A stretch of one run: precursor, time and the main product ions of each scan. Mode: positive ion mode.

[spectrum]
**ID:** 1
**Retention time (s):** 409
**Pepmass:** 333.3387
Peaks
297.7109; 8
288.6991; 7
279.2308; 8
232.1438; 8
191.1048; 8
189.0407; 8
186.1263; 9
171.1421; 7
152.0973; 8
151.0980; 32
150.0613; 9
149.0600; 100
133.0844; 23
105.0340; 22

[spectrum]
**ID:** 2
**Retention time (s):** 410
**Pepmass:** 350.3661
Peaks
334.3036; 9
333.3001; 46
332.0129; 7
309.6926; 7
271.2614; 6
258.1096; 10
221.1589; 7
185.0786; 6
151.0963; 100
145.0132; 7
142.9376; 6
138.1106; 7
133.0872; 16
128.9830; 6

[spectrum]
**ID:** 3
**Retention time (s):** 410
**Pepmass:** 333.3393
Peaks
318.7611; 6
298.2097; 7
295.1914; 6
292.7267; 7
247.2035; 6
196.1012; 6
151.0966; 18
150.9021; 6
150.0611; 13
149.0591; 100
141.0942; 7
127.1448; 6
106.0350; 10
105.0331; 25

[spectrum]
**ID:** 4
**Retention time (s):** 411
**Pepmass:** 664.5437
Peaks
661.5134; 100
660.5071; 48
644.4924; 47
616.3502; 35
466.2664; 34
400.1577; 34
366.1382; 42
365.1284; 47
363.7155; 35
358.1400; 35
337.2067; 36
325.2022; 74
151.1415; 36
135.0897; 38

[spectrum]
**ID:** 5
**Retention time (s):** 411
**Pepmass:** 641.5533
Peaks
459.2740; 67
415.2559; 27
353.2157; 31
337.1023; 21
315.2867; 23
309.1880; 36
283.1706; 17
271.2621; 24
265.1660; 26
227.2369; 20
221.1380; 45
183.2125; 29
177.1117; 39
133.0861; 100

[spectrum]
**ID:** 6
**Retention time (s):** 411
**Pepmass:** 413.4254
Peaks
396.3684; 27
395.3670; 100
255.2097; 14
245.1943; 10
227.1791; 12
199.1469; 10
191.1424; 12
165.1249; 11
163.1494; 13
161.1338; 10
159.1169; 22
145.1018; 20
131.0869; 10
107.0848; 9

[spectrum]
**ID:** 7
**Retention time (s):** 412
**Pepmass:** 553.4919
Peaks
372.2328; 25
371.2257; 77
327.1999; 35
315.2881; 18
271.2635; 47
265.1661; 36
239.1501; 20
227.2453; 12
221.1379; 23
183.2101; 37
178.1098; 17
177.1125; 55
161.1168; 12
133.0841; 100

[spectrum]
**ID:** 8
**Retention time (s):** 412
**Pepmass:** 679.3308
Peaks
677.4827; 7
677.4344; 5
677.3776; 5
661.4373; 5
635.4055; 4
367.1507; 5
366.1396; 26
365.1371; 100
338.1047; 18
337.1049; 38
323.1781; 4
288.0205; 4
227.1302; 5
163.0770; 4

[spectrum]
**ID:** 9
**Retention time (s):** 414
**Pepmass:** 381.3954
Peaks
379.2586; 33
313.2836; 32
287.2760; 29
271.1270; 28
261.2552; 42
159.1158; 42
145.1008; 100
142.0779; 29
133.1021; 54
131.0881; 32
119.0858; 36
118.0776; 28
117.0706; 27
105.0711; 29

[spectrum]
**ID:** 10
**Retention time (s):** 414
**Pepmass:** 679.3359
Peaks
677.4776; 39
677.3866; 8
640.9360; 5
483.3734; 5
367.1436; 10
366.1400; 28
365.1355; 100
338.1068; 11
337.1041; 53
196.1512; 5
149.1340; 4
149.0660; 5
133.0865; 6
106.0753; 5

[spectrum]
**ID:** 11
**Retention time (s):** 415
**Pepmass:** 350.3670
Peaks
334.3103; 6
333.2986; 23
331.2535; 5
247.1469; 5
169.1035; 5
153.1031; 5
152.1008; 17
151.0966; 100
133.0859; 9
127.1485; 5
119.0846; 7
107.0720; 5
96.9759; 5
83.9289; 5

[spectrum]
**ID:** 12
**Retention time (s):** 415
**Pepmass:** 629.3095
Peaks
626.7888; 87
593.2751; 80
522.3405; 83
515.7902; 87
485.1553; 77
388.0749; 90
291.1126; 100
261.1098; 93
235.1127; 83
222.9125; 77
167.0799; 90
163.0743; 80
156.9776; 80
119.0865; 83

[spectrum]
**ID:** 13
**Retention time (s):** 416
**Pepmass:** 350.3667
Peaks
341.1939; 5
334.3026; 6
333.3542; 5
333.2971; 26
331.2611; 9
308.1579; 5
189.1607; 4
187.1507; 4
183.2100; 13
169.0992; 4
151.0969; 100
133.0852; 23
107.0698; 5
105.0680; 4

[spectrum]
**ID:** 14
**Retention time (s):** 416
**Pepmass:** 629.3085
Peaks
613.4155; 60
567.3448; 60
338.1036; 85
337.1064; 82
327.1106; 70
323.1848; 73
297.9645; 63
261.1100; 100
229.0306; 65
178.9969; 100
163.0752; 68
109.1006; 58
106.0363; 73
105.0325; 60

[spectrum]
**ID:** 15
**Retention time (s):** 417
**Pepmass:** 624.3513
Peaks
622.4515; 13
621.4410; 30
498.6716; 9
427.3525; 10
427.1770; 10
369.1339; 10
337.1038; 30
311.2642; 15
309.1632; 11
283.1649; 9
221.1157; 42
164.0775; 12
163.0753; 100
105.0336; 22

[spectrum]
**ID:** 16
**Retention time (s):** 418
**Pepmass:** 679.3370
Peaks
677.4793; 9
435.3203; 6
404.2206; 5
367.1439; 5
366.1391; 20
365.1343; 100
338.1060; 7
337.1054; 67
333.1700; 4
289.1214; 4
245.1475; 4
236.1566; 6
228.0298; 4
200.1422; 4

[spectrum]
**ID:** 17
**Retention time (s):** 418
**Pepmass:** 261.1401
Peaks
254.1920; 55
245.2159; 58
243.2070; 53
240.9689; 50
225.1476; 100
199.1308; 55
179.1540; 50
162.1388; 70
159.1174; 58
125.0592; 50
113.0569; 48

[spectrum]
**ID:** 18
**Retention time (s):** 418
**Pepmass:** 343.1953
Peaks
341.2198; 6
325.2507; 7
231.1359; 6
223.1365; 7
219.0289; 7
193.0170; 6
189.1636; 7
164.0796; 27
163.0746; 100
158.9895; 6
109.0757; 7
106.0377; 10
105.0332; 51
97.8768; 7

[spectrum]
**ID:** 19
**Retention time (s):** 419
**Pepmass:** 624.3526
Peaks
608.2494; 3
487.3550; 4
427.1756; 6
371.1374; 3
369.1335; 11
337.0986; 4
261.1081; 4
222.1206; 4
221.1159; 14
164.0800; 15
163.0751; 100
106.0364; 3
105.0335; 32

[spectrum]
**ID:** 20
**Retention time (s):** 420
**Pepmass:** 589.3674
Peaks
551.3646; 57
546.3558; 53
528.3519; 49
469.3465; 59
466.3185; 32
380.3015; 59
371.3026; 46
337.1058; 100
285.1747; 57
282.1294; 39
265.0964; 34
193.0406; 37
142.9357; 68
127.9945; 31

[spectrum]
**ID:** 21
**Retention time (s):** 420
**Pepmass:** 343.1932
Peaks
314.2435; 5
307.2583; 5
273.1811; 6
259.0781; 5
184.9810; 5
165.0787; 9
164.0772; 18
163.0743; 100
159.1098; 5
135.0502; 5
109.1027; 6
106.0371; 6
105.0742; 7
105.0330; 50

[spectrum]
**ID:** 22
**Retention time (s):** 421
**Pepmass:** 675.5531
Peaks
672.5264; 5
667.4680; 5
413.2977; 5
366.1370; 20
365.1357; 100
344.1499; 6
338.1039; 5
337.1062; 55
315.1291; 5
177.1104; 8
163.0754; 6
144.0762; 4
133.0873; 5
113.0633; 4

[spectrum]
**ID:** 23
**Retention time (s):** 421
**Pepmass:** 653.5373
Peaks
644.9499; 5
365.1343; 9
339.1108; 3
338.1075; 29
337.1050; 100

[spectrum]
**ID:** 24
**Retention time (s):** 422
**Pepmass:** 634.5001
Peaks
632.9585; 30
632.4523; 52
631.9497; 100
631.4518; 85
631.2433; 28
625.9214; 9
625.4212; 16
623.9427; 13
623.4349; 10
622.9290; 11
551.3164; 9
513.3682; 8
337.0974; 9
133.0855; 23

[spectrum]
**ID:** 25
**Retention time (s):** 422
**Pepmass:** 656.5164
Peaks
654.9628; 12
654.4658; 41
653.9640; 47
653.4631; 100
575.4188; 17
520.3343; 12
444.0861; 13
378.2094; 12
377.2107; 11
365.1376; 28
337.0967; 11
141.1106; 11
133.0850; 15
111.9813; 11

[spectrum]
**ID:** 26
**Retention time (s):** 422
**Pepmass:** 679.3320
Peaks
677.4273; 7
677.3537; 8
669.5325; 5
557.3957; 5
451.3137; 4
367.1374; 10
366.1387; 41
365.1352; 100
338.1098; 16
337.1031; 38
237.1018; 4
139.0749; 5
133.1021; 4
119.0865; 4

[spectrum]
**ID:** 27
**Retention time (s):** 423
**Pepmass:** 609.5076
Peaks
601.4186; 42
600.9254; 51
532.3946; 28
531.3837; 91
502.8110; 27
396.3711; 100
395.3644; 83
222.1148; 35
221.1144; 30
177.1133; 39
163.0751; 90
145.1017; 27
133.0864; 72
105.0681; 25

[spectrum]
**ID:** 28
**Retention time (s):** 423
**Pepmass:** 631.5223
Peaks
629.2349; 100
625.9116; 5
612.9138; 5
612.5496; 4
566.2801; 5
508.2042; 15
507.1954; 15
410.1326; 15
409.1245; 41
337.1021; 10
287.0887; 6
261.1087; 40
243.1000; 5
124.0811; 4

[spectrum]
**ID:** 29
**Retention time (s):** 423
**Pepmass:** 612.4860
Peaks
610.9419; 28
610.4384; 52
609.9368; 100
609.4361; 86
603.8950; 11
603.3923; 11
601.4322; 11
600.9288; 20
531.3883; 44
397.3859; 14
396.3729; 16
395.3668; 53
267.1596; 12
133.0839; 29

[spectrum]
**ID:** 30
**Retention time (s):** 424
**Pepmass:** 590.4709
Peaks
588.9240; 18
588.4244; 29
587.9246; 100
587.4976; 6
587.4225; 65
581.3870; 11
579.9134; 10
579.4059; 9
578.9088; 24
377.2113; 7
333.1829; 9
285.2802; 7
177.1117; 13
133.0865; 11

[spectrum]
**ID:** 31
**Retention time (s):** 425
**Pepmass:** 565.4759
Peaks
559.8768; 23
559.3724; 48
557.9054; 23
557.3947; 100
556.8921; 90
458.7841; 22
401.2360; 14
366.1385; 14
317.7018; 14
251.1221; 17
177.1114; 73
134.0901; 17
133.0868; 32
124.0802; 17

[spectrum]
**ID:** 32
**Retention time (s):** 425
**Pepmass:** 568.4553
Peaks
566.9108; 18
566.4159; 37
565.9113; 100
565.4114; 74
559.8730; 9
559.3730; 20
558.4101; 7
557.9041; 15
557.3983; 31
556.8932; 45
458.7866; 7
333.1861; 7
133.0853; 17
102.0655; 11

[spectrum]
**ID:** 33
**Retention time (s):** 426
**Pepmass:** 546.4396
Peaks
544.4019; 35
543.8999; 100
543.3964; 86
537.8628; 9
537.3604; 17
535.8823; 13
535.3859; 26
534.8834; 36
337.1052; 13
329.3022; 7
241.2560; 9
232.1335; 9
133.0843; 17
117.0910; 8

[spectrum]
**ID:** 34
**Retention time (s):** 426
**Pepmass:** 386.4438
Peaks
369.3896; 23
368.3888; 100
352.3759; 7
350.3739; 18
327.1972; 9
324.3541; 12
303.1732; 6
302.1424; 6
298.0024; 6
289.2093; 6
259.2414; 7
175.1053; 6
139.0538; 6
138.1035; 6

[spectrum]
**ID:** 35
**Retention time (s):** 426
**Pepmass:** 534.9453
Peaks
533.4233; 74
532.3743; 66
531.8439; 82
526.8738; 76
524.3513; 62
437.2727; 100
436.7822; 94
428.2615; 64
393.2035; 62
329.3009; 68
307.2677; 62
295.6952; 58
285.2790; 64
133.0839; 74

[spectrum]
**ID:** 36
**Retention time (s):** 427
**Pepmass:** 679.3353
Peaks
677.7376; 3
677.4827; 5
642.3358; 4
405.2286; 3
367.1389; 5
366.1400; 21
365.1340; 100
338.1036; 15
337.1479; 3
337.1063; 68
318.2108; 3
210.0998; 3
146.0949; 4
112.1244; 3

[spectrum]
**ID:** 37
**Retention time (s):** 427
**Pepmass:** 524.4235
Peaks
522.8810; 15
522.3881; 41
521.8849; 87
521.3837; 100
516.3526; 15
515.8511; 21
515.3492; 45
513.8767; 30
513.3745; 48
512.8696; 60
417.2310; 9
285.2778; 10
177.1102; 10
133.0861; 17

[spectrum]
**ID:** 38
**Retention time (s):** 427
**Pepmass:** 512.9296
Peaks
511.3329; 56
510.3351; 60
501.8113; 73
501.3199; 96
415.2559; 54
414.7571; 96
330.2362; 54
328.2627; 100
328.1726; 58
311.1868; 56
309.1908; 62
221.1380; 81
117.0901; 56
107.0811; 54

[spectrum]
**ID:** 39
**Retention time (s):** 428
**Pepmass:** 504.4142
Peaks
502.8511; 31
502.3497; 63
501.8487; 100
501.3205; 12
494.3354; 8
493.8379; 26
493.3335; 60
406.2455; 11
377.2106; 6
333.1928; 6
285.2828; 9
221.1344; 6
177.1110; 10
133.0873; 6

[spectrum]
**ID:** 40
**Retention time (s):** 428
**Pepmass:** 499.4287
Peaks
494.3403; 15
493.8358; 24
493.3355; 41
491.8625; 20
491.3596; 81
490.8567; 100
395.7303; 6
395.2275; 8
392.7490; 16
384.2385; 11
285.2810; 6
261.1128; 6
254.1385; 6
133.0858; 20

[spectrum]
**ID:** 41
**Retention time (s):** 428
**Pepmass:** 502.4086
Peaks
500.8750; 26
500.3711; 35
499.8718; 82
499.3717; 55
494.3407; 16
493.8376; 44
493.3353; 68
491.8592; 19
491.3600; 58
490.8576; 100
392.7441; 11
221.1368; 12
177.1102; 12
133.0866; 23

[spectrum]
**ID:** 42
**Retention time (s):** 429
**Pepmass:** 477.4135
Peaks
472.3268; 7
471.8239; 24
471.3214; 47
469.8502; 11
469.3474; 46
468.8434; 100
460.3321; 7
377.2164; 7
373.2125; 6
370.7369; 8
329.3065; 5
254.1542; 7
133.0851; 12
131.0711; 5

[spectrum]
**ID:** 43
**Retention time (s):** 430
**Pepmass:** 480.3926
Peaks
478.3603; 18
477.8583; 63
477.3576; 42
471.8268; 45
471.3210; 92
469.8464; 22
469.3447; 83
468.8426; 100
377.2172; 25
373.2163; 25
362.2205; 23
232.1302; 16
177.1125; 18
133.0860; 35

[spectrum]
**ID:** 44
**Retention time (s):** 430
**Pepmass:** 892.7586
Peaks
890.5374; 31
877.6185; 22
876.6271; 51
875.6281; 99
769.2798; 23
768.6292; 23
510.7366; 22
330.3049; 26
285.2824; 43
227.1331; 19
211.1271; 19
177.1090; 80
156.0723; 21
133.0877; 100

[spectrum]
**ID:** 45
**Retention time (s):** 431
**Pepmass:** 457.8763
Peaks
455.8475; 23
455.3466; 34
450.3106; 16
449.8114; 51
449.3090; 100
447.8341; 37
447.3329; 39
446.8299; 89
351.1996; 14
349.2268; 13
221.1392; 17
210.1145; 17
177.1135; 21
133.0846; 30

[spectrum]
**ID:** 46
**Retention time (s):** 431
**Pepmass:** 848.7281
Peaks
846.0740; 12
833.6289; 15
832.6056; 67
831.6038; 100
567.4526; 14
441.2723; 16
329.3031; 29
240.0932; 12
239.1514; 11
221.1368; 15
205.1150; 13
177.1125; 15
161.1176; 16
133.0853; 29

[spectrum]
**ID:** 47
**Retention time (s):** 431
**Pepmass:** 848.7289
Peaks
833.6096; 9
832.6086; 57
831.6021; 100
655.5016; 8
636.3868; 8
583.9728; 8
489.9235; 10
441.2639; 10
397.2453; 10
329.3014; 10
285.2767; 31
265.1642; 10
177.1113; 23
133.0860; 27

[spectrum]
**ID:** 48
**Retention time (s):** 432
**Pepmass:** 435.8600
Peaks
434.2831; 12
433.3332; 17
428.2978; 22
427.8002; 46
427.2969; 100
425.8144; 12
425.3208; 36
424.8192; 26
419.3215; 12
354.1474; 16
329.6894; 13
329.1839; 26
318.1954; 23
133.0854; 17

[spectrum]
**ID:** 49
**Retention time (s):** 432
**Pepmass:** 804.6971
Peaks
788.5793; 68
787.5817; 100
591.3596; 23
547.3955; 30
365.1310; 20
353.2138; 19
329.2999; 18
311.1926; 19
309.1855; 25
285.2777; 23
267.1832; 24
265.1705; 20
221.1385; 24
133.0863; 42

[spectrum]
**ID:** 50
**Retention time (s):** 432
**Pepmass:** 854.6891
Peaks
852.6345; 22
851.6454; 55
851.5231; 20
850.6419; 100
850.2490; 16
775.0314; 20
695.7398; 17
571.3021; 16
503.3938; 16
265.1582; 15
161.0632; 27
159.9839; 16
143.0873; 15
123.1168; 15

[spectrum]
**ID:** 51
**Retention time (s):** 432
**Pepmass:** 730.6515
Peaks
714.5410; 73
713.5392; 100
647.3447; 61
467.2670; 57
460.7611; 68
433.2174; 64
365.1348; 75
359.2808; 66
347.2897; 89
243.1437; 70
232.1993; 82
231.1988; 77
175.1396; 55
173.1555; 80

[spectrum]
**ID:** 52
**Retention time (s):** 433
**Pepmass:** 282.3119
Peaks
265.2527; 100
248.2447; 49
247.2425; 98
243.2324; 33
198.1855; 23
177.1636; 23
163.1472; 23
156.1373; 30
149.1339; 37
137.1313; 23
135.1184; 37
128.1073; 24
121.1007; 36
97.0653; 28

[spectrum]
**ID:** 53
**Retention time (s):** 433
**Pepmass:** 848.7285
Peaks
846.5472; 72
833.6393; 72
631.0878; 58
592.4687; 100
570.4091; 70
344.2015; 58
293.1715; 95
266.1670; 84
189.1609; 60
171.1368; 56
171.0822; 63
151.1268; 70
111.0826; 58
105.0702; 60

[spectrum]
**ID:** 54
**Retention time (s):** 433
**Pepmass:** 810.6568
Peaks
808.6049; 40
808.5315; 23
807.6158; 58
806.6166; 100
789.5911; 26
619.8893; 30
411.9527; 24
338.1053; 29
337.0999; 31
307.2609; 28
300.1586; 23
159.1236; 22
155.0917; 21
121.1043; 23

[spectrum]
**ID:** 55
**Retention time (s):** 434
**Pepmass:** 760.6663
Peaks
745.5581; 20
744.5573; 72
743.5508; 100
699.5443; 11
567.4438; 13
547.3342; 12
397.2432; 11
329.3069; 14
286.2784; 12
285.2836; 22
265.1622; 14
221.1366; 13
177.1120; 24
133.0855; 30

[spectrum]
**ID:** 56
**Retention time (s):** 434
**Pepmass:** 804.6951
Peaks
801.5295; 48
787.5759; 100
449.2886; 36
438.2437; 36
317.1973; 47
299.1982; 39
285.2754; 65
281.1770; 41
265.1656; 48
234.0988; 36
224.0125; 36
221.1390; 38
184.0710; 38
133.0880; 62

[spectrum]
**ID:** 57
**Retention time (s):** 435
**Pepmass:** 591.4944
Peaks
430.3766; 4
429.3707; 18
413.3694; 9
412.3662; 32
411.3619; 100
157.0988; 3
107.0478; 3

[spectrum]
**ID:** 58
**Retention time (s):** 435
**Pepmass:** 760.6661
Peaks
745.5553; 38
744.5549; 55
743.6268; 31
743.5532; 100
570.3284; 27
566.6638; 26
449.3014; 35
377.1547; 25
263.1653; 29
177.1109; 43
133.0889; 46
129.0711; 28
117.0923; 28
111.9793; 25

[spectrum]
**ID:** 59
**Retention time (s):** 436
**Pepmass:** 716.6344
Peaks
701.5439; 17
700.5348; 26
699.5260; 100
655.4948; 11
579.5391; 8
503.3116; 8
373.2698; 9
335.7221; 8
329.3064; 11
295.1639; 10
265.1634; 8
221.1365; 11
177.1164; 22
133.0848; 36

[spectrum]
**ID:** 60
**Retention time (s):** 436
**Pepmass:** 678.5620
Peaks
676.3979; 5
675.5322; 7
674.5293; 7
658.5037; 7
605.2101; 5
393.1445; 5
367.1442; 11
366.1399; 33
365.1355; 100
339.1143; 6
338.1109; 20
337.1043; 59
314.0112; 5
199.0908; 5

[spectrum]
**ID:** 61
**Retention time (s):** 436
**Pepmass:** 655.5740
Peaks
459.2791; 48
415.2634; 24
338.1105; 100
337.1005; 77
329.3035; 54
285.2780; 78
283.1784; 24
265.1642; 28
241.2514; 22
222.1371; 24
221.1386; 48
197.2201; 31
177.1116; 68
133.0850; 67

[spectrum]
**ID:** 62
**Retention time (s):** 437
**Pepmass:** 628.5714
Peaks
612.4766; 32
611.4737; 100
435.3734; 7
415.2517; 15
373.3269; 6
309.1849; 9
285.2779; 9
265.1636; 8
222.1445; 7
221.1420; 15
177.1123; 7
161.1168; 6
139.1453; 6
133.0850; 13

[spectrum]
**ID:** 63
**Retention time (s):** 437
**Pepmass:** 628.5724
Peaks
613.4818; 8
612.4780; 39
611.4736; 100
415.2527; 11
353.2193; 4
330.3073; 4
329.3046; 9
309.1941; 4
286.2855; 6
285.2766; 9
265.1642; 7
221.1378; 10
177.1115; 19
133.0856; 18

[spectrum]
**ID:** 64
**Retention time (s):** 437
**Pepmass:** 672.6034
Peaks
657.5176; 21
656.4966; 73
655.4975; 100
459.2835; 13
397.2407; 9
345.2415; 14
337.1029; 16
329.3060; 20
309.1828; 28
285.2788; 11
221.1397; 50
177.1126; 15
163.0783; 15
133.0869; 28

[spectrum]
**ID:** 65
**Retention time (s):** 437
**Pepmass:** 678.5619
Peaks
674.5309; 4
568.6628; 4
513.2605; 5
471.2532; 6
420.2753; 4
366.1391; 20
365.1358; 100
339.1077; 5
338.1118; 5
337.1055; 58
266.9070; 5
177.1121; 4
151.1096; 4
149.0615; 4

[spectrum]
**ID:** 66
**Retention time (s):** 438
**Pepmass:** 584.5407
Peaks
569.4481; 7
568.4505; 27
567.4459; 100
371.2275; 18
330.3072; 4
329.3041; 9
327.2048; 4
285.2787; 13
265.1631; 5
241.2551; 4
221.1400; 9
177.1116; 13
133.0852; 8
117.0897; 5

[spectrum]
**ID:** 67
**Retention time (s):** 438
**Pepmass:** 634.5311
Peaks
631.5135; 100
631.4316; 79
631.3747; 91
573.9808; 85
504.3400; 79
439.2265; 76
337.1082; 79
299.1871; 68
282.1355; 68
265.1623; 85
261.1691; 79
225.1268; 68
219.1203; 91
156.0599; 71

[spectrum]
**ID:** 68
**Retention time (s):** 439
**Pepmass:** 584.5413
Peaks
569.4521; 10
568.4487; 37
567.4464; 100
523.4179; 5
372.2269; 5
371.2280; 22
329.3053; 10
286.2815; 5
285.2780; 11
283.1711; 4
265.1622; 6
221.1387; 6
177.1118; 20
133.0857; 14

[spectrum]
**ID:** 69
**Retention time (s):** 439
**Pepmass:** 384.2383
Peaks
373.2184; 13
367.3303; 11
290.0655; 12
275.1374; 20
273.0729; 26
272.0685; 100
266.1294; 10
252.0902; 15
251.0872; 15
233.0788; 17
228.0779; 11
223.2185; 11
153.0221; 11
139.1101; 11

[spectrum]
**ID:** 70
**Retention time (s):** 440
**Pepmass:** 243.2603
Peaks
223.2017; 79
205.1982; 72
181.1941; 67
173.1555; 67
159.1394; 72
155.1075; 67
135.1174; 100
127.0774; 74
121.1012; 64
117.0886; 67
115.0124; 67
113.0950; 69
107.0893; 67
101.0615; 69

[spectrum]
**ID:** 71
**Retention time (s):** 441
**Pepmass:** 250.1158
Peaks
233.0771; 38
232.0767; 100
216.0786; 8
212.0698; 8
207.0794; 12
205.0898; 10
204.0810; 33
203.0710; 46
178.0764; 15
177.0709; 14
176.0628; 20
157.0308; 14
149.0974; 8
105.0327; 15

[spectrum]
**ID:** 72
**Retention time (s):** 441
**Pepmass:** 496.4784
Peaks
481.4016; 7
480.3976; 31
479.3940; 100
435.3684; 3
329.3057; 6
285.2784; 13
283.1744; 23
239.1478; 4
221.1384; 4
177.1113; 8
133.0855; 19

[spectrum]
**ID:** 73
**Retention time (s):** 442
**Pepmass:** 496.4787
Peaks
481.3976; 4
480.3971; 27
479.3929; 100
329.3032; 6
285.2775; 11
284.1755; 4
283.1740; 22
265.1627; 4
221.1391; 4
177.1119; 10
133.0862; 18

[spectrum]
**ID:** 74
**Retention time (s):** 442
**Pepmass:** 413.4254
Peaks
396.3685; 22
395.3664; 100
287.2647; 21
255.2200; 18
215.1909; 16
183.1250; 18
156.9975; 16
134.1160; 22
131.0829; 29
117.0685; 19
111.1129; 23
110.1039; 20
105.0687; 28
103.0559; 20

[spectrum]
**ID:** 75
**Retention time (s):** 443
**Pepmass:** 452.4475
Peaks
437.3750; 5
436.3712; 23
435.3684; 100
391.3453; 3
329.3078; 4
285.2798; 13
241.2541; 4
240.1511; 5
239.1490; 30
221.1366; 4
197.2269; 4
177.1126; 10
133.0861; 22

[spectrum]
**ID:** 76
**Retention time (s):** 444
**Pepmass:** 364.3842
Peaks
348.3207; 15
347.3156; 87
337.8859; 4
328.2556; 3
323.2816; 3
299.2017; 4
243.0994; 7
197.2268; 9
195.2194; 4
164.0840; 3
152.1002; 8
151.0968; 100
133.0853; 32
113.1310; 6

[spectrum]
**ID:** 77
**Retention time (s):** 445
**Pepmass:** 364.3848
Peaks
355.2031; 13
348.3145; 15
347.3166; 66
325.2737; 13
316.1533; 14
267.1993; 13
243.0963; 17
237.1843; 13
197.2302; 13
152.1013; 30
151.0957; 100
134.0864; 13
133.0858; 33
126.0930; 15

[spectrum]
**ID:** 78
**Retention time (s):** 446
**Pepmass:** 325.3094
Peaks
311.3003; 74
305.2053; 74
275.1621; 89
267.2773; 70
261.1336; 85
255.1534; 78
229.2203; 100
197.1576; 70
169.0311; 81
147.1157; 89

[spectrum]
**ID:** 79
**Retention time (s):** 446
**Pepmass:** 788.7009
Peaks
786.4510; 19
772.5787; 20
771.5840; 66
701.4471; 18
457.3361; 25
367.2601; 32
365.1412; 26
347.2877; 29
289.2424; 27
261.2174; 19
232.1985; 23
231.1967; 45
175.1344; 27
173.1521; 100

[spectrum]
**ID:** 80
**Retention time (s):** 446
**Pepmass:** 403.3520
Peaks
401.7581; 11
401.4140; 20
401.3079; 8
383.3192; 9
382.4098; 21
261.1820; 8
247.2003; 8
199.0692; 8
172.1418; 21
171.1379; 100
167.1829; 8
149.0975; 8
105.0722; 9
91.0562; 8

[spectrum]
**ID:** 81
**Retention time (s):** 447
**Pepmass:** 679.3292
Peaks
677.4172; 6
507.3619; 5
368.1464; 5
367.1381; 15
366.8924; 6
366.1384; 33
365.1370; 100
338.1069; 15
337.1051; 93
332.1650; 5
322.3458; 6
171.0927; 5
163.1481; 5
125.0660; 6

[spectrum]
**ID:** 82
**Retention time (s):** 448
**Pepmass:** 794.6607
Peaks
791.5924; 30
791.5532; 26
790.6558; 30
559.2927; 25
482.2841; 42
481.2743; 100
338.1127; 26
337.1008; 26
320.2395; 25
237.1417; 25
234.1110; 25
205.0867; 32
137.0658; 25
133.1141; 25

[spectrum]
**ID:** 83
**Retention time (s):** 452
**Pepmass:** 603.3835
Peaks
601.3452; 24
600.3820; 22
563.4236; 30
523.3548; 20
483.3608; 57
411.3757; 22
366.1431; 57
365.1353; 100
353.2274; 30
261.1100; 45
259.1198; 20
231.0966; 24
142.9396; 21
109.0592; 20

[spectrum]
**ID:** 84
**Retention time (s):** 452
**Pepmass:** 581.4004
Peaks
579.3994; 17
543.4582; 10
502.3819; 53
501.3779; 100
498.4256; 16
406.3622; 10
365.1257; 11
340.1630; 10
314.2754; 10
279.1642; 14
270.2862; 12
261.1112; 14
186.1051; 10
184.1437; 11

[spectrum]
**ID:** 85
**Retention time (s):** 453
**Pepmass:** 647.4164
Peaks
607.4327; 9
603.4276; 8
543.3960; 10
528.3973; 18
527.3846; 23
483.2874; 8
365.1403; 8
337.1042; 100
299.1087; 7
287.1456; 10
225.1566; 8
221.0758; 12
193.0336; 8
98.1032; 8

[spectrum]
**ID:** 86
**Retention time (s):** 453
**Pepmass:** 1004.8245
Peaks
665.3819; 11
466.4163; 11
442.3573; 12
381.2757; 11
337.1042; 10
310.2834; 23
309.2803; 100
285.2130; 11
277.1613; 10
256.1264; 10
235.1921; 11
164.8081; 10
135.1159; 19
95.0841; 12

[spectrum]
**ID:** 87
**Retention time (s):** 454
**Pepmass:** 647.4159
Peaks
543.3870; 9
537.3893; 11
528.3968; 15
527.3988; 27
523.3449; 13
365.1436; 9
355.1771; 11
338.1035; 12
337.1048; 100
283.1127; 14
239.0807; 18
227.1720; 10
150.0946; 10
141.1208; 10

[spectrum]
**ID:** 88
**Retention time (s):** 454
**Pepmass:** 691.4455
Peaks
689.4417; 13
672.3395; 14
591.4377; 18
590.4328; 17
573.4186; 13
572.4236; 46
571.4164; 47
366.1389; 21
365.1371; 100
347.2539; 32
320.2216; 11
239.0918; 15
231.0574; 11
183.1064; 11

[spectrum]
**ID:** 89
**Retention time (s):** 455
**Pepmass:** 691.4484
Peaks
688.5381; 29
572.5051; 16
572.4214; 35
571.4171; 72
366.1325; 21
365.1339; 100
364.7853; 16
351.1118; 17
349.2589; 16
347.2536; 47
267.1475; 16
263.1523; 17
235.2044; 20
207.1476; 17

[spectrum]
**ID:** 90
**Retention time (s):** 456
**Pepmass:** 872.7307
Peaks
870.4178; 7
869.4744; 8
868.4729; 7
856.6107; 6
855.6030; 14
535.3954; 5
519.3417; 5
393.1919; 4
353.3322; 6
311.2862; 7
310.2826; 34
309.2786; 100
226.1094; 4
95.0880; 5

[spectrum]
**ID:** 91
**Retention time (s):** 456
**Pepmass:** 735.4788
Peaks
733.4897; 21
731.5802; 41
634.4695; 31
616.4522; 33
615.4431; 100
435.3058; 21
378.2675; 21
337.7142; 21
331.1728; 21
309.1468; 22
225.0224; 22
136.1199; 22
108.0875; 22
99.0785; 22

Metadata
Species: Homo sapiens
Mass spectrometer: maXis
Material: skin swab
Project: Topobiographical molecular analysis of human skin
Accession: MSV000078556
